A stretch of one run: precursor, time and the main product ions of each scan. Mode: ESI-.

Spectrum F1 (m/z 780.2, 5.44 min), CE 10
mz intensity
307.2 27.0
323.0 27.0
333.0 40.6
343.1 32.4
382.0 37.8
419.9 48.7
433.0 32.4
456.9 43.2
460.1 32.4
482.9 27.0
487.0 40.6
526.0 29.7
535.9 100.0
579.9 37.8
595.9 32.4
636.0 86.5
639.8 29.7
719.8 89.2
720.4 43.2
740.0 43.2
759.9 51.4
779.9 94.6

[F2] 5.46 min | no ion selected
mz intensity
323.0 70.2
358.8 49.1
382.0 7.0
480.7 50.9
512.8 7.0
540.2 100.0
573.5 3.5
672.0 7.0
682.0 14.0
744.3 10.5
776.3 40.4
807.0 7.0

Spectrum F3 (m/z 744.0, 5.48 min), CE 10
mz intensity
356.0 30.5
371.0 30.5
413.9 40.7
425.0 55.9
426.9 55.9
437.0 40.7
451.9 33.9
459.9 40.7
475.9 50.8
481.9 39.0
522.0 30.5
539.9 96.6
557.9 30.5
562.0 40.7
599.8 62.7
603.9 52.5
663.9 55.9
665.8 50.8
683.9 33.9
703.9 47.5
723.9 50.8
743.9 100.0

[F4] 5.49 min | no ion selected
mz intensity
301.4 19.7
315.2 10.6
321.1 16.7
359.0 31.8
375.6 15.1
386.9 62.1
398.7 4.5
409.0 18.2
427.2 22.7
480.0 15.1
532.3 4.5
540.4 100.0
552.4 7.6
569.3 4.5
589.0 27.3
777.6 36.4
803.4 9.1

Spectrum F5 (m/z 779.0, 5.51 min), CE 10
mz intensity
325.0 23.4
329.0 16.9
375.0 23.4
461.0 22.7
474.9 23.4
494.9 17.5
508.9 22.1
512.9 21.4
530.9 31.2
534.9 27.3
554.9 31.8
574.9 52.0
594.9 20.8
612.9 27.3
614.9 61.0
618.9 29.2
678.8 20.8
698.9 22.7
718.9 22.1
738.9 20.8
758.9 40.3
778.9 100.0

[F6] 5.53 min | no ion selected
mz intensity
302.6 36.0
312.0 8.0
322.4 44.0
339.3 28.0
358.7 18.0
371.4 10.0
377.2 16.0
386.9 42.0
400.0 12.0
406.6 12.0
437.3 6.0
452.1 14.0
480.8 10.0
504.0 30.0
509.5 12.0
540.5 100.0
662.4 40.0
760.4 14.0
778.7 6.0

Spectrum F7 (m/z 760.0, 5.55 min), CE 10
mz intensity
255.3 11.5
305.1 11.5
319.1 13.8
354.0 16.1
372.1 10.8
391.3 100.0
409.2 39.2
417.2 10.8
419.4 14.6
442.9 28.5
489.9 36.9
515.9 13.8
531.0 24.6
561.6 18.5
567.8 15.4
596.0 40.0
659.9 23.1
660.2 20.0
673.4 19.2
719.9 20.0
739.9 16.9
759.9 70.0

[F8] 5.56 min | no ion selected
mz intensity
322.5 40.0
340.0 10.0
358.5 20.0
379.4 45.0
402.0 10.0
446.0 52.5
480.3 15.0
512.4 15.0
535.1 100.0
540.8 67.5
666.8 20.0
720.0 42.5
766.6 15.0
777.5 30.0
825.9 15.0

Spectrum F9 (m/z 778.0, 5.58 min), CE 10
mz intensity
326.9 25.8
330.0 33.9
336.1 19.4
378.0 22.6
407.0 33.9
419.9 19.4
421.1 67.7
439.0 22.6
461.0 22.6
486.0 19.4
492.0 19.4
555.9 22.6
570.0 29.0
573.9 67.7
614.0 53.2
645.9 29.0
654.0 35.5
697.8 100.0
717.8 22.6
737.9 37.1
757.9 40.3
778.0 98.4

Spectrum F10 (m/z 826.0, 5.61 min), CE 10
mz intensity
303.2 18.2
315.0 18.2
320.0 18.2
326.9 15.1
343.0 36.4
370.1 27.3
414.9 100.0
445.0 45.5
511.9 18.2
513.9 48.5
523.1 30.3
528.8 24.2
561.9 24.2
573.9 30.3
601.9 21.2
641.9 27.3
644.0 30.3
662.0 24.2
785.8 45.5
794.9 21.2
805.9 66.7
825.9 72.7

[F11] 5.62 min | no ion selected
mz intensity
302.2 25.0
321.4 66.7
339.8 52.8
359.0 100.0
402.5 36.1
435.3 16.7
444.4 16.7
491.9 41.7
509.0 11.1
531.9 33.3
540.3 63.9
665.8 75.0
674.8 27.8
751.0 33.3
776.9 47.2
804.0 22.2
806.6 41.7

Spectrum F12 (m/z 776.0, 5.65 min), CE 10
mz intensity
340.9 22.7
366.9 21.2
392.0 33.3
420.0 26.5
439.9 43.2
472.0 24.2
512.0 27.3
527.9 24.2
576.0 27.3
587.9 26.5
595.9 22.7
602.9 35.6
611.9 28.8
615.9 31.8
627.9 28.8
646.9 22.7
675.9 30.3
695.8 30.3
715.9 41.7
716.4 35.6
755.9 54.5
775.8 100.0

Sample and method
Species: Mus musculus
MS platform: ABI Sciex 5500 QTrap
Run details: method: precursor scan 255, negative mode, C18; material: embryonic eye lens; time: embryonic day 18.5; genotype: Gpx4 knockout; sample source: Eye lens tissue; chromatography: Reversed phase; Thermo Accucore C18 (100 x 4.6mm, 2um)
Project: Deficiency in glutathione peroxidase 4 (GPX4) results in abnormal lens development and newborn cataract
Accession: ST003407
